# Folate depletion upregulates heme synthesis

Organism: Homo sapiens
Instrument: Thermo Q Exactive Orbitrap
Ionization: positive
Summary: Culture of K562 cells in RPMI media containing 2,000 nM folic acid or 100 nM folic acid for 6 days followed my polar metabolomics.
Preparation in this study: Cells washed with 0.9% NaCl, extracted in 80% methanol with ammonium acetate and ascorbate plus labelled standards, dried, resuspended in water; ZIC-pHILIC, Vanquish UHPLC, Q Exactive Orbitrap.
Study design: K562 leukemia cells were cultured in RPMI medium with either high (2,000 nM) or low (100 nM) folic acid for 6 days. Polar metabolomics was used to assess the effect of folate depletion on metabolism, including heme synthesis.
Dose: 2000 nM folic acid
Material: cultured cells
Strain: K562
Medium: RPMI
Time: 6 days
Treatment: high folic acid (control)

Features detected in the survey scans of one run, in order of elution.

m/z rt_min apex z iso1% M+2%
325.047 14.53 1.1e5 - - -
235.057 14.53 9.8e4 - - -
135.102 14.53 9.6e4 - - -
130.098 14.56 1.4e6 - - -
349.231 14.56 1.2e6 1 15 -
116.071 14.56 9.1e5 1 8 -
219.109 14.56 2.7e5 - - -
179.091 14.56 1.8e5 - - -
197.101 14.60 1.3e6 1 8 -
175.111 14.60 1.2e6 - - -
386.207 14.60 9.3e5 1 16 -
219.083 14.60 8.0e5 - - -
371.213 14.60 5.3e5 1 15 -
157.109 14.60 3.4e5 - - -
175.180 14.60 2.9e5 - - -
393.195 14.60 2.1e5 - - -
175.146 14.60 1.8e5 - - -
241.065 14.60 1.6e5 - - -
213.066 14.60 1.5e5 - - -
213.075 14.60 1.2e5 - - -
237.081 14.60 9.6e4 - - -
203.223 14.64 2.9e5 - - -
184.124 14.64 1.7e5 - - -
433.332 14.64 1.2e5 - - -
714.476 14.64 1.0e5 - - -
175.058 14.67 3.1e5 - - -
175.132 14.67 2.0e5 - - -
114.103 14.67 1.5e5 - - -
714.893 14.67 1.5e5 - - -
169.134 14.67 1.0e5 - - -
279.102 14.67 9.1e4 - - -
154.045 14.74 2.7e5 - - -
253.096 14.74 1.2e5 - - -
420.332 14.74 1.2e5 - - -
217.107 14.74 9.4e4 - - -
252.163 14.78 8.5e5 2 24 -
277.180 14.78 9.9e4 - - -
709.790 14.78 9.4e4 - - -
88.076 14.78 9.2e4 - - -
175.128 14.85 5.1e5 - - -
